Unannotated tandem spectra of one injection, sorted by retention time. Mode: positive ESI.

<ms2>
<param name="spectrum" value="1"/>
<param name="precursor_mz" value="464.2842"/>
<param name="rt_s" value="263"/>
<mz_array>464.2817 299.1403 234.0768 300.1412 211.1214 109.0993 404.2329 264.1272 147.1151 289.1846 322.2569 250.9415 410.1510 428.2723</mz_array>
<intensity_array>100 70 27 20 19 16 15 15 14 14 14 14 14 12</intensity_array>
</ms2>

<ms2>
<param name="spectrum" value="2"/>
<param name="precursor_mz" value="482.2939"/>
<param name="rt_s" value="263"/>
<mz_array>464.2827 465.2905 133.1080 339.2644 175.1476 189.1308 201.1635 304.1414 125.0327 287.1242 305.1813 387.2494 159.1158 125.9766</mz_array>
<intensity_array>100 79 36 32 30 24 23 22 22 22 20 20 19 17</intensity_array>
</ms2>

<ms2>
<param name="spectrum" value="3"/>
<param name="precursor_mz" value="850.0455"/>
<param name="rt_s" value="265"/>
<mz_array>808.0026 850.0570 809.0107 299.9289 526.2626 675.9818 597.9733 523.9630 553.0519 823.9310 408.4907 620.3427 807.6071 321.7199</mz_array>
<intensity_array>100 39 22 12 11 11 11 10 10 10 9 9 9 9</intensity_array>
</ms2>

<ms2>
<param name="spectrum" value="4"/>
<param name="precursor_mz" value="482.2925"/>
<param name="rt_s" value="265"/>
<mz_array>464.2882 126.0203 465.2893 201.1646 480.2095 452.2106 466.2873 215.1786 212.0918 339.2606 314.1503 161.1379 332.0901 159.1225</mz_array>
<intensity_array>100 23 21 19 14 10 10 9 9 9 8 8 8 7</intensity_array>
</ms2>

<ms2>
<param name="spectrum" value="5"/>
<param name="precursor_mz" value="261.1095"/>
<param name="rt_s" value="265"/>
<mz_array>261.1113 171.0153 154.9345 147.9802 198.9843 177.1616 215.0309 80.9486 157.0159 214.2262 233.0346 131.0001 231.0430 177.0847</mz_array>
<intensity_array>100 11 8 7 6 6 6 5 5 5 5 5 5 4</intensity_array>
</ms2>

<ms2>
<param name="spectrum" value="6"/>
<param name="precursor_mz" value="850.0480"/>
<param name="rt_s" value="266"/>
<mz_array>807.9976 850.0514 319.9308 228.9081 245.9353 809.0166 563.9642 808.9801 227.9215 662.2004 80.9514 232.8885 337.9419 543.9628</mz_array>
<intensity_array>100 23 13 13 13 12 11 9 8 8 7 7 7 7</intensity_array>
</ms2>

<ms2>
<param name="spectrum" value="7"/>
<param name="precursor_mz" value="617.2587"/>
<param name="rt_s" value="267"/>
<mz_array>582.2505 583.2546 617.2586 584.2563 480.2141 540.0039 299.1320 478.1988 226.1086 287.9481 301.1205 615.1510 558.0197 495.6550</mz_array>
<intensity_array>100 40 38 32 22 20 19 19 18 17 16 14 13 13</intensity_array>
</ms2>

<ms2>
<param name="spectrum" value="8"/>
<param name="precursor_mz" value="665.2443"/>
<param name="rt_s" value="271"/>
<mz_array>333.1094 315.0970 315.1309 188.0743 334.1104 233.0914 443.1456 316.1363 629.2165 158.9001 316.1010 289.1161 232.0889 333.3994</mz_array>
<intensity_array>100 55 53 46 32 32 28 23 16 16 15 14 14 14</intensity_array>
</ms2>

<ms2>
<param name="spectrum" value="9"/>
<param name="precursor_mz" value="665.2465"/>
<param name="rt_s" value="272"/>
<mz_array>333.1079 204.0878 315.1326 315.1082 540.2794 126.0550 443.1453 162.0563 629.2982 300.1221 186.0763 233.0948 291.1049 379.1291</mz_array>
<intensity_array>100 64 63 38 34 32 28 28 28 26 22 20 20 20</intensity_array>
</ms2>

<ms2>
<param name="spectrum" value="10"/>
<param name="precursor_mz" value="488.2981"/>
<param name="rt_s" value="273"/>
<mz_array>488.3026 486.2624 309.2111 412.2807 414.2643 321.2735 198.9939 165.9501 195.0983 295.8234 430.9912 450.4743 213.0919 379.0552</mz_array>
<intensity_array>100 10 7 7 5 5 5 5 5 5 5 5 4 4</intensity_array>
</ms2>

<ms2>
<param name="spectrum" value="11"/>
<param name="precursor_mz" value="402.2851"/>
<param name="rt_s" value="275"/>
<mz_array>402.2819 259.1883 165.0685 256.8963 320.2012 143.0016 85.0259 337.1241 235.1183 118.8477 390.2087 134.9492 208.1814 342.2573</mz_array>
<intensity_array>100 17 16 16 16 15 15 14 13 13 13 12 12 12</intensity_array>
</ms2>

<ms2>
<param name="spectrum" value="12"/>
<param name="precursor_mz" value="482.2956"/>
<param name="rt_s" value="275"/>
<mz_array>464.2847 126.0240 338.2602 479.2060 415.1847 323.1085 466.2884 465.2931 339.0758 430.3122 229.1963 136.1223 110.1034 140.0680</mz_array>
<intensity_array>100 55 30 29 27 27 25 24 22 22 21 19 18 17</intensity_array>
</ms2>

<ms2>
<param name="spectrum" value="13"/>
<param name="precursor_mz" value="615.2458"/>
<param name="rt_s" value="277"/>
<mz_array>582.2490 583.2563 584.2673 538.2427 225.1012 615.2388 554.9450 237.0992 420.1579 480.2176 185.0697 364.1803 282.1182 213.1031</mz_array>
<intensity_array>100 29 14 14 12 11 11 10 10 10 9 9 9 9</intensity_array>
</ms2>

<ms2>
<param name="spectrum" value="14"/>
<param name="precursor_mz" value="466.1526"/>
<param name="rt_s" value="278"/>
<mz_array>369.0641 464.2814 466.1479 343.0842 208.0638 370.0668 175.1111 403.0011 425.6501 339.2709 301.1483 156.0748 313.2139 356.1978</mz_array>
<intensity_array>100 89 69 42 22 18 14 14 12 11 10 10 10 9</intensity_array>
</ms2>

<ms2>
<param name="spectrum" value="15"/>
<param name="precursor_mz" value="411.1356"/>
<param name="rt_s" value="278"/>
<mz_array>313.1511 153.9985 97.0652 249.0782 149.1012 349.1024 125.0625 347.1625 258.1025 227.1028 307.1533 359.2222 363.1301 238.1324</mz_array>
<intensity_array>100 77 51 51 48 42 39 37 35 33 33 32 32 31</intensity_array>
</ms2>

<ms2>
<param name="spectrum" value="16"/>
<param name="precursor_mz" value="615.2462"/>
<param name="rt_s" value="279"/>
<mz_array>582.2462 583.2442 344.1706 301.1185 523.2355 452.2113 252.1253 244.0809 227.1169 329.1243 390.1619 478.1952 341.1463 332.1274</mz_array>
<intensity_array>100 28 18 16 16 16 15 15 15 13 13 13 12 12</intensity_array>
</ms2>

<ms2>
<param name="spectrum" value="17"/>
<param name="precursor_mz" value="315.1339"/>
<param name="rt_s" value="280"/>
<mz_array>85.0295 299.1429 255.1154 287.1521 270.1095 223.0903 149.0617 180.0641 97.0553 246.9710 255.1578 141.0206 187.0874 136.0766</mz_array>
<intensity_array>100 47 45 38 33 32 29 29 27 27 27 25 25 24</intensity_array>
</ms2>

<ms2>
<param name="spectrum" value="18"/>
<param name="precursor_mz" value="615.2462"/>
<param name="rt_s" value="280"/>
<mz_array>582.2480 583.2476 615.2443 269.1302 463.2065 523.2263 599.2602 227.1165 299.1408 335.1325 301.1138 239.1154 526.5187 329.1213</mz_array>
<intensity_array>100 40 19 13 13 13 12 11 11 11 10 9 9 9</intensity_array>
</ms2>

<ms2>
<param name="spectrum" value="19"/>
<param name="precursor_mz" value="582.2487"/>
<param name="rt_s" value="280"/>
<mz_array>299.1388 495.2141 225.1024 582.2563 285.1191 181.0883 284.1198 465.2328 445.1647 457.1077 551.2537 457.0816 299.1056 432.1879</mz_array>
<intensity_array>100 44 38 38 36 30 28 27 27 27 26 25 24 23</intensity_array>
</ms2>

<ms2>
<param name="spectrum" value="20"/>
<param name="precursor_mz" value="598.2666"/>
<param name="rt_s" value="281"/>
<mz_array>598.2679 227.1169 252.1167 287.1364 152.0686 504.2732 299.1435 464.2808 288.1398 270.1217 337.1429 201.0416 197.0886 200.1339</mz_array>
<intensity_array>100 25 22 21 11 9 9 8 8 7 6 6 5 5</intensity_array>
</ms2>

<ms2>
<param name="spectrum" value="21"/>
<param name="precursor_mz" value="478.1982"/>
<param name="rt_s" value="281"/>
<mz_array>478.1969 318.1545 319.1637 450.2025 315.1454 131.0856 302.1284 376.1599 464.2770 304.1397 390.1854 317.1388 470.0494 269.1252</mz_array>
<intensity_array>100 26 25 23 18 17 17 16 16 15 15 13 13 12</intensity_array>
</ms2>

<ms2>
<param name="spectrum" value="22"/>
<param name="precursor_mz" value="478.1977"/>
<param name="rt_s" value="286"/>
<mz_array>478.1955 450.2033 224.0964 148.0746 318.1630 390.1845 255.1028 462.2772 285.1262 406.1689 211.1533 235.0832 289.0018 184.9409</mz_array>
<intensity_array>100 14 14 13 13 13 12 11 11 11 10 10 9 9</intensity_array>
</ms2>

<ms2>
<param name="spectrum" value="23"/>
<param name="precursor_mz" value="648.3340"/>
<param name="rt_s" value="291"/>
<mz_array>648.3408 472.2987 299.1416 473.3082 328.1386 544.2567 300.1391 454.2961 502.2263 538.2454 556.2480 617.2671 427.1466 457.3213</mz_array>
<intensity_array>100 60 51 26 23 22 21 18 18 18 17 17 15 15</intensity_array>
</ms2>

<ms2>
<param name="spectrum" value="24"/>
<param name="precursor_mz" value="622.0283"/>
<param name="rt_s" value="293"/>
<mz_array>622.0284 540.0047 475.9894 331.9550 227.9262 289.9465 267.9365 247.9363 373.9649 477.9850 212.9127 415.9763 287.9488 241.9453</mz_array>
<intensity_array>100 12 5 5 4 4 4 4 3 3 3 3 3 2</intensity_array>
</ms2>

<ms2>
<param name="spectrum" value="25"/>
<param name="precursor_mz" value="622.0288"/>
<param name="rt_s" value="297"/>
<mz_array>622.0309 540.0078 331.9507 538.2474 415.9719 477.9818 182.9713 287.9475 413.9701 269.9399 267.9392 254.9222 229.9219 227.9266</mz_array>
<intensity_array>100 12 5 5 5 4 4 4 4 3 3 3 3 3</intensity_array>
</ms2>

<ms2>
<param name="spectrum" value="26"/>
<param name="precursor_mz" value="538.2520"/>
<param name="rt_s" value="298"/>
<mz_array>538.2522 502.2315 520.2390 521.2548 484.2161 507.4998 503.2447 109.0989 361.2370 518.2087 504.2362 501.3255 348.1501 458.1909</mz_array>
<intensity_array>100 46 29 9 8 7 7 6 5 4 4 4 4 4</intensity_array>
</ms2>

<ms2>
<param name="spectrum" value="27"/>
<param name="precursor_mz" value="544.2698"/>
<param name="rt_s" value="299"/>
<mz_array>544.2692 498.4945 507.4976 541.2430 526.2571 372.0869 542.2428 403.1973 541.3190 541.9282 355.3075 324.8725 541.7667 133.1010</mz_array>
<intensity_array>100 24 21 7 6 6 6 5 5 5 5 5 5 4</intensity_array>
</ms2>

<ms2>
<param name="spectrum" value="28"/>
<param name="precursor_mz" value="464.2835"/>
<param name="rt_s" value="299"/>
<mz_array>464.2863 215.1800 189.1646 291.1941 462.2528 340.2635 95.0867 126.0179 182.1054 321.2562 319.1310 187.1491 208.0652 201.1655</mz_array>
<intensity_array>100 14 14 13 13 11 11 11 10 10 9 9 9 8</intensity_array>
</ms2>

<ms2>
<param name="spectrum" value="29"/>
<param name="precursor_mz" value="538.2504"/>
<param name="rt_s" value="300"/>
<mz_array>538.2550 502.2356 520.2344 535.2440 498.4923 507.5057 521.2387 113.1247 208.9400 193.1247 307.1791 370.9909 249.1490 380.8488</mz_array>
<intensity_array>100 35 25 20 18 18 14 14 12 12 11 11 11 11</intensity_array>
</ms2>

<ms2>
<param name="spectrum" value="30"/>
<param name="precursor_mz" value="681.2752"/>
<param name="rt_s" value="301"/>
<mz_array>299.1374 429.1664 430.1650 285.1217 369.1400 681.2825 300.1437 271.1455 152.0714 411.1533 284.1271 286.1277 254.1117 225.1016</mz_array>
<intensity_array>100 72 20 18 17 16 14 11 9 8 7 7 7 7</intensity_array>
</ms2>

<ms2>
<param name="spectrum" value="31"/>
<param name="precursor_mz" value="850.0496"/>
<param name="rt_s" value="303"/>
<mz_array>808.0053 850.0418 808.9999 227.9247 675.9865 847.8357 847.9972 594.0588 613.9432 809.8329 266.9742 543.9572 847.8053 149.9449</mz_array>
<intensity_array>100 20 18 17 12 10 9 8 8 8 8 8 7 7</intensity_array>
</ms2>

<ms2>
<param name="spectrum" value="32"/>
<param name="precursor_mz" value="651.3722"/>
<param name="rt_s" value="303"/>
<mz_array>651.3757 475.3381 649.3445 299.1403 476.3435 472.3159 163.0792 346.1557 209.1093 213.1604 631.2477 377.1422 298.0994 450.7853</mz_array>
<intensity_array>100 95 53 38 31 25 15 15 14 14 14 14 13 13</intensity_array>
</ms2>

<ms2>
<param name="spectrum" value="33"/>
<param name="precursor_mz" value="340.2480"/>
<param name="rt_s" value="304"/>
<mz_array>340.2505 85.0278 259.0818 178.0236 162.9955 135.1244 319.0926 116.0641 179.0354 130.9675 302.0752 100.9912 197.1172 86.0320</mz_array>
<intensity_array>100 26 6 5 5 5 5 4 4 4 4 4 4 4</intensity_array>
</ms2>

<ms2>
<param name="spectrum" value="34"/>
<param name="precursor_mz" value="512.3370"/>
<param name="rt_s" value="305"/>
<mz_array>184.0728 512.3310 279.0241 495.1961 159.1113 317.1241 346.7359 279.1223 377.1674 458.6863 464.2642 281.9602 330.2447 104.1069</mz_array>
<intensity_array>100 35 7 7 7 6 5 5 5 5 5 5 5 5</intensity_array>
</ms2>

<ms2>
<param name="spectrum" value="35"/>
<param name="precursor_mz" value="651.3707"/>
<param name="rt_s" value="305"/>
<mz_array>651.3672 475.3463 476.3423 649.3507 274.1274 215.0340 479.2592 104.1055 119.0842 202.0836 120.0835 514.2102 344.1816 270.1227</mz_array>
<intensity_array>100 58 26 22 13 12 11 11 10 10 9 9 9 8</intensity_array>
</ms2>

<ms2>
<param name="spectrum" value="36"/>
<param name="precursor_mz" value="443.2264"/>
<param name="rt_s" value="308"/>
<mz_array>443.2277 267.1960 299.1379 268.1977 321.1042 287.1356 212.0956 184.0995 179.0484 271.0408 397.1284 140.9659 183.0996 269.1292</mz_array>
<intensity_array>100 75 24 18 18 13 12 11 10 9 9 9 9 8</intensity_array>
</ms2>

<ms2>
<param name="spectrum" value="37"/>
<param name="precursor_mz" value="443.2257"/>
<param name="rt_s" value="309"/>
<mz_array>267.1936 443.2223 299.1381 381.2217 321.0932 203.1127 258.2300 167.0149 210.1965 300.1197 313.0800 301.1413 84.0786 151.0707</mz_array>
<intensity_array>100 63 24 19 16 15 15 13 12 12 12 12 11 11</intensity_array>
</ms2>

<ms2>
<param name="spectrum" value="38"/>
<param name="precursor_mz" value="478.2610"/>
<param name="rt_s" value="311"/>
<mz_array>478.2642 377.1725 126.0209 353.2387 335.2305 149.0969 250.1116 198.9093 324.6607 354.2512 361.1837 171.1135 239.1097 342.1587</mz_array>
<intensity_array>100 36 23 23 23 17 16 16 16 16 16 14 14 14</intensity_array>
</ms2>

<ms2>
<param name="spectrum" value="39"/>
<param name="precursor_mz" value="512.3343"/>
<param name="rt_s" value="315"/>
<mz_array>184.0737 512.3390 104.1056 436.2998 289.1414 456.3143 109.1073 105.1089 377.0503 483.0711 325.0202 151.1120 325.0868 124.9942</mz_array>
<intensity_array>100 83 36 18 16 14 12 10 10 9 9 8 8 8</intensity_array>
</ms2>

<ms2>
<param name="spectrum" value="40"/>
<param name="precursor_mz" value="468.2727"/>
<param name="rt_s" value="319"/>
<mz_array>468.2710 296.2638 161.1337 95.0873 314.2796 245.0810 318.2234 407.1979 105.0683 135.1156 425.2408 250.2619 121.1021 164.9294</mz_array>
<intensity_array>100 44 23 21 20 20 18 18 17 17 17 16 15 15</intensity_array>
</ms2>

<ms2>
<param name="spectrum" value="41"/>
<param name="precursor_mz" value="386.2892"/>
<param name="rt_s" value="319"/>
<mz_array>97.0632 200.2163 300.1818 225.1169 207.1102 223.1396 268.1939 107.0876 146.8895 208.1208 143.0858 259.0851 152.0363 171.0335</mz_array>
<intensity_array>100 98 98 88 84 84 82 78 78 78 75 75 73 73</intensity_array>
</ms2>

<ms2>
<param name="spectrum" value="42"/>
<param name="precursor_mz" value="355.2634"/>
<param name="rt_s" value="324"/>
<mz_array>355.2653 105.0685 245.1524 147.1163 254.2064 107.0826 121.0869 185.1372 211.1567 119.0847 319.2387 201.1703 297.0815 261.1791</mz_array>
<intensity_array>100 10 8 7 6 5 5 5 5 5 5 5 4 4</intensity_array>
</ms2>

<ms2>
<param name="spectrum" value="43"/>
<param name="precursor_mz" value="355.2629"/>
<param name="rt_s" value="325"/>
<mz_array>355.2604 145.0990 339.2642 297.0739 241.1949 261.1898 147.1149 131.0858 245.1563 259.1645 140.0515 121.1011 283.0810 171.1210</mz_array>
<intensity_array>100 18 14 11 11 9 9 9 9 9 8 8 8 7</intensity_array>
</ms2>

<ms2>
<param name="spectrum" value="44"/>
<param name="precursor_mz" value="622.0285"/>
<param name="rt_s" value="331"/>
<mz_array>622.0323 540.0051 245.9326 274.9299 290.9283 289.9448 331.9512 243.9409 351.9580 494.2816 477.9832 267.9390 311.9538 185.9437</mz_array>
<intensity_array>100 11 5 5 5 4 4 4 3 3 3 3 3 3</intensity_array>
</ms2>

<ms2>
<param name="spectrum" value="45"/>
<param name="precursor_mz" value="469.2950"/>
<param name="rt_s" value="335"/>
<mz_array>414.3015 415.3024 432.3105 450.3238 454.2908 433.3117 339.2714 321.2578 451.2966 426.2620 452.2421 408.2582 177.1259 201.1654</mz_array>
<intensity_array>100 29 23 18 16 16 12 10 9 8 8 8 7 7</intensity_array>
</ms2>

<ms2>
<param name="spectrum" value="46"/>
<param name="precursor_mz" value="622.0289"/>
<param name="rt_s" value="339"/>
<mz_array>622.0295 539.9984 476.0008 477.9862 182.9692 455.9924 393.9617 267.9370 411.9873 309.9479 250.9094 430.2970 365.2214 149.9457</mz_array>
<intensity_array>100 11 9 6 3 3 3 3 2 2 2 2 2 2</intensity_array>
</ms2>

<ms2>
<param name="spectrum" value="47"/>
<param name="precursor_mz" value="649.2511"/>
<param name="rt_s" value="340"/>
<mz_array>299.1405 649.2526 300.1423 271.1374 473.3248 587.2297 549.2605 647.2397 307.1210 524.3174 196.0702 237.1049 227.1118 326.1212</mz_array>
<intensity_array>100 87 41 26 25 12 12 11 11 11 10 10 10 10</intensity_array>
</ms2>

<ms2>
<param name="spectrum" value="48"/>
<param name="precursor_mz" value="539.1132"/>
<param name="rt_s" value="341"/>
<mz_array>539.1119 450.0892 358.1558 480.0999 507.5036 422.0932 465.1124 123.0779 452.1063 434.0938 251.1327 481.1026 104.1103 392.0819</mz_array>
<intensity_array>100 14 9 8 7 7 6 5 5 5 5 5 5 5</intensity_array>
</ms2>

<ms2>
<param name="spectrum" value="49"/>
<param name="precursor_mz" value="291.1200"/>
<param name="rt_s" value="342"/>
<mz_array>291.1220 150.0713 249.0838 113.0607 229.1067 235.0950 139.0079 159.0277 180.1251 149.1325 197.0118 188.1040 211.0666 95.0838</mz_array>
<intensity_array>100 11 9 9 7 7 7 6 6 6 6 6 6 6</intensity_array>
</ms2>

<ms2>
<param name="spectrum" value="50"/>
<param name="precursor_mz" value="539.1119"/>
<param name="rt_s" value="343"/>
<mz_array>539.1098 480.0935 507.4877 459.3528 441.3462 184.0742 339.0096 473.1854 80.9474 536.3489 162.1131 522.2965 316.1378 523.0980</mz_array>
<intensity_array>100 34 28 20 17 17 14 14 13 13 13 13 12 12</intensity_array>
</ms2>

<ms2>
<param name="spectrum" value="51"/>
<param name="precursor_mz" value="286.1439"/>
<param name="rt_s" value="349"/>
<mz_array>286.1461 201.0549 171.0417 173.0597 243.1422 80.9472 81.0685 143.0473 112.0696 213.1658 267.1286 84.0808 131.0839 135.0434</mz_array>
<intensity_array>100 90 34 16 16 15 15 13 13 13 12 11 11 11</intensity_array>
</ms2>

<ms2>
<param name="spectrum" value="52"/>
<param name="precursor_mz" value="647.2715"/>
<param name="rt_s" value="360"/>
<mz_array>647.2751 299.1393 300.1435 441.1659 271.1425 190.0846 443.1860 269.1281 227.1198 411.1519 211.1215 283.1126 299.1061 286.1304</mz_array>
<intensity_array>100 48 10 8 6 6 5 5 5 5 5 5 5 5</intensity_array>
</ms2>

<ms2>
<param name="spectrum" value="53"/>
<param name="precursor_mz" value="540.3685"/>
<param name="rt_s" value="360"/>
<mz_array>184.0703 540.3649 507.5010 498.4954 506.3367 537.2477 104.1047 507.9806 391.9370 185.0764 417.1982 428.9918 511.6155 162.9470</mz_array>
<intensity_array>100 64 43 29 24 19 16 16 14 13 13 13 13 12</intensity_array>
</ms2>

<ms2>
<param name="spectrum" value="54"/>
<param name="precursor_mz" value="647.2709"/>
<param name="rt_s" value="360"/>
<mz_array>647.2726 299.1389 441.1639 300.1411 327.1340 255.1148 190.0853 225.1035 329.1459 239.1163 299.1064 229.0984 241.0973 413.1735</mz_array>
<intensity_array>100 59 8 7 7 6 5 5 4 4 4 4 4 4</intensity_array>
</ms2>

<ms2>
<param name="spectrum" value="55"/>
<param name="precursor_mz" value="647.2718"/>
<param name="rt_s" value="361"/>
<mz_array>647.2715 299.1389 300.1438 255.1114 301.1180 271.1460 443.1815 286.1325 257.1221 328.1342 241.0953 211.0911 269.1298 327.1327</mz_array>
<intensity_array>100 64 9 7 6 5 5 4 4 4 4 4 4 4</intensity_array>
</ms2>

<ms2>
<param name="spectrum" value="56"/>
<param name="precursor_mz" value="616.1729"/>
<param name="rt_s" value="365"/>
<mz_array>616.1760 498.1504 557.1605 613.3406 287.9484 253.0966 448.6753 355.9794 309.9509 228.9165 496.1611 186.0930 544.5571 300.1479</mz_array>
<intensity_array>100 74 35 31 23 21 21 20 19 18 17 16 16 15</intensity_array>
</ms2>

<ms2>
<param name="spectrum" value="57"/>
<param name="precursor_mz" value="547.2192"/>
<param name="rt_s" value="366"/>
<mz_array>530.2028 526.9869 547.2198 507.4854 174.0913 528.0252 537.9905 181.0869 355.2635 183.1102 295.1078 487.2227 142.9418 386.1610</mz_array>
<intensity_array>100 50 41 31 28 25 25 23 22 22 21 21 20 20</intensity_array>
</ms2>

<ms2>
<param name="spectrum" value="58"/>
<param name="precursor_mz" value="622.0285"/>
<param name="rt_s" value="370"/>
<mz_array>622.0266 540.0071 245.9397 455.9832 345.1749 393.9800 331.9553 120.0828 246.9176 335.1992 252.9319 558.0417 303.1155 178.1284</mz_array>
<intensity_array>100 14 6 6 6 5 5 5 5 4 4 4 4 4</intensity_array>
</ms2>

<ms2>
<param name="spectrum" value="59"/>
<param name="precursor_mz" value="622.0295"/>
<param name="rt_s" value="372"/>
<mz_array>622.0297 437.1996 267.9326 540.0085 227.9210 225.9299 184.0697 287.9492 558.0172 438.1984 450.2556 529.5826 337.2055 361.2702</mz_array>
<intensity_array>100 13 5 5 4 4 3 3 3 3 3 3 3 3</intensity_array>
</ms2>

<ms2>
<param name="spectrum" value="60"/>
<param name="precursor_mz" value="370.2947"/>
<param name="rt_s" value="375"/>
<mz_array>370.2979 85.0283 83.0872 368.2803 269.1743 204.1852 251.0517 305.2485 174.0798 184.1199 312.2283 162.1339 232.9956 283.0199</mz_array>
<intensity_array>100 38 12 12 8 7 6 6 6 6 6 6 6 6</intensity_array>
</ms2>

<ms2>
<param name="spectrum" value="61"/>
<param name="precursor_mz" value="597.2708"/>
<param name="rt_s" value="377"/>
<mz_array>597.2694 297.1259 312.1426 311.1388 418.1786 419.1801 299.1403 183.0925 253.1310 225.1003 330.1580 450.2000 315.1331 328.1517</mz_array>
<intensity_array>100 27 24 23 14 11 11 10 9 8 8 7 6 6</intensity_array>
</ms2>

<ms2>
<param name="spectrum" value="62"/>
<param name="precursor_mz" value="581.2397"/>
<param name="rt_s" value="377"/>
<mz_array>581.2419 253.1368 297.1254 435.1738 437.1971 314.1357 434.1746 284.1132 262.1319 433.1616 225.1016 172.0965 508.2187 323.1311</mz_array>
<intensity_array>100 23 21 19 19 18 18 18 15 15 15 13 13 13</intensity_array>
</ms2>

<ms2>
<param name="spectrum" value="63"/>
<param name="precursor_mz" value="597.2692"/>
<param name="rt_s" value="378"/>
<mz_array>597.2709 311.1417 297.1241 238.1089 524.2503 209.1088 298.1263 279.1075 249.1046 554.1920 299.1467 437.2194 465.2373 571.2645</mz_array>
<intensity_array>100 39 28 19 18 16 15 12 11 11 10 10 10 9</intensity_array>
</ms2>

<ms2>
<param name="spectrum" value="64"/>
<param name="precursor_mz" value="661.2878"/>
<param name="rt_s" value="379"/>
<mz_array>661.2859 300.1440 299.1410 172.0751 455.2150 159.0880 283.1082 313.1541 369.1811 188.0706 284.1170 238.1123 272.1520 291.1005</mz_array>
<intensity_array>100 45 44 28 25 24 23 23 20 19 19 18 16 16</intensity_array>
</ms2>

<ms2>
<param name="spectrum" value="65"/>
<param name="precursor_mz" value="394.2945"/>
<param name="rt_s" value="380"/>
<mz_array>394.2973 199.1502 86.0988 85.0308 203.1421 139.0748 255.1752 260.9227 290.9975 320.9469 392.2686 359.2925 156.9556 242.2030</mz_array>
<intensity_array>100 22 18 16 16 15 15 14 14 14 13 13 12 12</intensity_array>
</ms2>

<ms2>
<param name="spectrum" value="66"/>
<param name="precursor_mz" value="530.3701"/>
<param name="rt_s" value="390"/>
<mz_array>530.3679 458.3451 459.3548 297.2468 432.2327 215.1133 233.2220 516.5002 372.6573 507.5091 230.9648 475.2368 366.2421 179.0007</mz_array>
<intensity_array>100 19 11 9 8 7 7 7 7 7 7 7 7 6</intensity_array>
</ms2>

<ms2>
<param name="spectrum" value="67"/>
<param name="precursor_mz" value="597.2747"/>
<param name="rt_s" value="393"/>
<mz_array>597.2722 311.1390 269.1274 297.1222 480.1107 478.2492 309.1096 285.1859 464.2097 302.1247 129.1028 355.3041 563.1111 594.0748</mz_array>
<intensity_array>100 45 36 32 29 27 25 21 21 20 19 19 18 18</intensity_array>
</ms2>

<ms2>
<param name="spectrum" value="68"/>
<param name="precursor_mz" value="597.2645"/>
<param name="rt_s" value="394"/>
<mz_array>597.2713 367.3367 311.1357 104.1058 297.1170 481.2461 312.1292 183.0853 520.2052 414.2715 83.0463 297.0951 241.1253 461.6817</mz_array>
<intensity_array>100 21 18 13 12 12 11 9 8 8 8 8 7 7</intensity_array>
</ms2>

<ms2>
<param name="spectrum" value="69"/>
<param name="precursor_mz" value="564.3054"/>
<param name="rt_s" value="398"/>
<mz_array>564.3111 505.2357 104.1065 86.0938 166.0621 506.2287 561.3022 184.0733 275.1411 561.3499 531.6800 561.1911 178.0012 370.3295</mz_array>
<intensity_array>100 71 56 32 19 14 14 13 12 12 11 11 11 11</intensity_array>
</ms2>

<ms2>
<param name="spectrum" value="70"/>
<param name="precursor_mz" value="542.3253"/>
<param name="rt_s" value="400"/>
<mz_array>184.0747 542.3196 104.1055 481.2336 540.3140 125.0001 482.2375 498.4866 507.4984 432.1945 110.0723 395.4867 307.2684 113.0249</mz_array>
<intensity_array>100 93 51 45 32 21 18 17 12 11 10 10 10 10</intensity_array>
</ms2>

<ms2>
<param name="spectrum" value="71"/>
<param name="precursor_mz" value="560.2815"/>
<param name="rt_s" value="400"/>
<mz_array>560.2837 177.9998 485.2499 223.0208 298.0529 195.0308 486.2591 130.0515 122.0258 131.9948 292.1521 250.1020 333.2639 145.0181</mz_array>
<intensity_array>100 63 39 24 21 16 15 14 13 13 10 10 9 9</intensity_array>
</ms2>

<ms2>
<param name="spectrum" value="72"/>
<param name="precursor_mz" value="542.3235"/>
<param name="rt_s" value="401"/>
<mz_array>542.3187 184.0729 507.4969 104.1053 540.3096 507.9978 285.0815 539.3124 499.4958 451.4900 498.4917 124.9976 91.0539 86.0948</mz_array>
<intensity_array>100 79 53 53 40 27 26 26 24 19 19 17 16 15</intensity_array>
</ms2>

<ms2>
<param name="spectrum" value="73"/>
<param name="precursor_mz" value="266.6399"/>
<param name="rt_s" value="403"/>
<mz_array>184.0757 180.9554 236.0571 104.1031 112.9897 206.0378 212.9910 254.1566 228.9830 163.0130 165.0100 82.0733 109.1009 121.0989</mz_array>
<intensity_array>100 52 49 44 44 39 33 33 31 30 29 28 27 27</intensity_array>
</ms2>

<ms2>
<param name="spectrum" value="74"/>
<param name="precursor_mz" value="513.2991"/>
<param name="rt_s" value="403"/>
<mz_array>457.2309 104.1060 146.9812 458.2336 311.2646 86.0956 111.1186 510.3358 511.3222 490.1923 431.1260 383.1098 496.1536 352.2363</mz_array>
<intensity_array>100 77 29 18 16 14 9 8 8 8 7 7 7 7</intensity_array>
</ms2>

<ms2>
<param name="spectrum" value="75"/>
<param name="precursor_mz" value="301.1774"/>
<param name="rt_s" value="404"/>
<mz_array>301.1767 121.0999 81.0715 135.1201 204.1472 279.0883 175.0036 182.0114 257.0196 285.1632 123.0334 215.1390 281.1401 299.2661</mz_array>
<intensity_array>100 9 9 8 8 8 8 8 7 7 7 7 7 7</intensity_array>
</ms2>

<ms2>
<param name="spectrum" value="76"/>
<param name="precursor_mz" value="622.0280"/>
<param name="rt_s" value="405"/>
<mz_array>622.0288 361.2744 540.0072 245.9363 475.9924 393.9746 413.9718 329.9582 362.2820 212.9152 619.3758 228.9092 333.2077 247.9292</mz_array>
<intensity_array>100 12 10 8 7 7 6 6 6 5 5 5 5 5</intensity_array>
</ms2>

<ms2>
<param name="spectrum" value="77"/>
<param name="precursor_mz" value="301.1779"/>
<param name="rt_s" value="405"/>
<mz_array>301.1757 299.1832 282.2830 287.2223 259.1411 119.0027 256.1476 98.9750 143.8406 167.0936 243.1382 264.2008 159.0964 257.1732</mz_array>
<intensity_array>100 26 23 14 13 13 13 12 12 10 10 10 10 10</intensity_array>
</ms2>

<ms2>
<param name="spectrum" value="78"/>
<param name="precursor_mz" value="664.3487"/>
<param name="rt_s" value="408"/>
<mz_array>313.1543 664.3522 188.0929 347.1801 122.0616 361.2751 628.3403 300.1567 563.2912 325.2022 580.3087 381.1465 326.0718 157.0694</mz_array>
<intensity_array>100 81 53 50 49 38 34 31 28 27 25 25 23 20</intensity_array>
</ms2>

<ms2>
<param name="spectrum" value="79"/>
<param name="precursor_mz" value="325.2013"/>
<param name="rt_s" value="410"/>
<mz_array>209.1177 237.1142 325.1976 269.1386 293.1767 210.1190 153.0538 191.1027 265.1753 311.0726 323.2408 238.1187 239.1203 270.1331</mz_array>
<intensity_array>100 83 67 65 35 19 9 8 6 6 6 6 5 5</intensity_array>
</ms2>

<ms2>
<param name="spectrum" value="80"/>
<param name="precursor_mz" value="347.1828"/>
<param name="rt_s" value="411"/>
<mz_array>347.1862 312.2786 345.1667 201.0409 288.9175 333.6539 77.0057 238.0331 267.1061 326.0826 291.1865 212.9073 255.0189 273.1103</mz_array>
<intensity_array>100 11 11 8 6 6 6 6 6 6 6 5 5 5</intensity_array>
</ms2>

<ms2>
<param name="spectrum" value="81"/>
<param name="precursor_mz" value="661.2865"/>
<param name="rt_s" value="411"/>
<mz_array>313.1539 661.2806 542.3315 539.3117 455.1715 349.1471 580.3083 457.2022 140.0720 361.2794 220.1123 583.3424 205.1991 371.0432</mz_array>
<intensity_array>100 60 29 25 21 18 17 16 13 12 12 12 11 11</intensity_array>
</ms2>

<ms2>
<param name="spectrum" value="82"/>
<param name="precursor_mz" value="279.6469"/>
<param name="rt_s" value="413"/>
<mz_array>240.0993 184.0722 124.9985 104.1067 181.0273 118.9221 158.0365 162.9454 241.1032 86.0951 112.9885 93.0715 139.0269 136.9306</mz_array>
<intensity_array>100 50 34 23 17 17 16 13 13 12 8 8 8 7</intensity_array>
</ms2>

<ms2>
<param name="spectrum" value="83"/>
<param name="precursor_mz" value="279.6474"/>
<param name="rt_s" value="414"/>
<mz_array>240.0999 184.0739 124.9979 162.9445 154.9414 104.1077 181.0232 93.0708 139.1440 197.0108 121.1022 163.1503 153.0279 136.9295</mz_array>
<intensity_array>100 77 66 23 20 19 17 15 11 11 11 11 10 10</intensity_array>
</ms2>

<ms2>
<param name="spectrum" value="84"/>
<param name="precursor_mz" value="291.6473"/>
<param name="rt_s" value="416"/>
<mz_array>249.1848 184.0730 240.0969 167.0449 166.0631 198.9668 86.0907 151.1010 161.0147 125.0019 192.1131 177.0567 192.9538 255.0885</mz_array>
<intensity_array>100 68 41 17 15 12 12 10 10 9 9 9 9 9</intensity_array>
</ms2>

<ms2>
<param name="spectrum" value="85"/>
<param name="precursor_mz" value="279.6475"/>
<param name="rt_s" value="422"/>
<mz_array>184.0730 162.9485 104.1064 240.0989 112.9908 136.9313 180.9542 125.0004 192.9558 118.9206 228.9768 131.0018 86.0956 167.0449</mz_array>
<intensity_array>100 43 36 36 28 23 20 17 14 14 13 13 12 12</intensity_array>
</ms2>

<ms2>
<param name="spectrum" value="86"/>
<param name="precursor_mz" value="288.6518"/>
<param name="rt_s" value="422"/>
<mz_array>184.0724 240.1008 256.0040 81.0684 124.9990 214.9384 237.9905 181.0268 165.0016 104.1071 170.9253 168.9765 240.0080 258.0062</mz_array>
<intensity_array>100 49 41 29 26 23 20 15 14 13 12 12 12 11</intensity_array>
</ms2>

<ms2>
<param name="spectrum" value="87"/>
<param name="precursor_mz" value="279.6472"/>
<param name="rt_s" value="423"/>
<mz_array>184.0733 162.9470 104.1076 112.9905 240.0964 136.9315 86.0974 228.9810 198.9685 118.9197 124.9986 180.9555 224.1052 271.1392</mz_array>
<intensity_array>100 73 57 37 32 28 27 24 24 22 18 18 17 12</intensity_array>
</ms2>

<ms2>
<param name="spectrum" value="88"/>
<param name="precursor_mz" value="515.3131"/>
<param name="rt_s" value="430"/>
<mz_array>313.2749 146.9813 459.2478 184.0734 515.3147 104.1064 86.0966 125.0003 314.2775 239.2359 257.2495 460.2440 240.1008 95.0848</mz_array>
<intensity_array>100 75 49 48 43 23 23 11 9 7 7 7 7 6</intensity_array>
</ms2>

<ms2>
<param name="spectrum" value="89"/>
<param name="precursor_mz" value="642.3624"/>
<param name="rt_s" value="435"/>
<mz_array>339.2906 642.3652 558.3228 624.3492 188.0915 490.2308 104.1080 286.9867 165.0906 176.9899 625.3566 311.1390 184.0724 588.3328</mz_array>
<intensity_array>100 99 53 49 39 35 23 20 19 19 19 18 17 16</intensity_array>
</ms2>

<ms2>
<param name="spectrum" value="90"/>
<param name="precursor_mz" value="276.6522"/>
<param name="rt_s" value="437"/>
<mz_array>162.9448 237.1478 184.0739 177.1330 118.9193 105.1119 158.0396 210.2111 193.1565 189.1653 229.9981 229.1078 252.9602 259.2001</mz_array>
<intensity_array>100 82 76 42 39 37 35 35 32 31 30 29 29 29</intensity_array>
</ms2>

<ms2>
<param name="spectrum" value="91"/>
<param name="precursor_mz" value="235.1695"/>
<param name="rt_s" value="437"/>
<mz_array>235.1717 179.1060 117.9979 152.1192 220.1105 151.9840 189.0953 193.1197 229.0794</mz_array>
<intensity_array>100 26 8 8 6 5 5 3 2</intensity_array>
</ms2>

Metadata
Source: Homo sapiens
MS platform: maXis 4G
Study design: Blood plasma from a twin cohort with healthy individuals and patients with liver cirrhosis (NAFLD), plus mouse samples from germ-free and specific-pathogen-free animals, profiled by untargeted LC-MS metabolomics. The design supports comparing cirrhosis with healthy plasma.
Preparation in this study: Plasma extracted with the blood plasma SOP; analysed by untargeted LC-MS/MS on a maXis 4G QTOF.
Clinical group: liver cirrhosis
Material: blood plasma
Data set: Nobel twin study blood plasma
MassIVE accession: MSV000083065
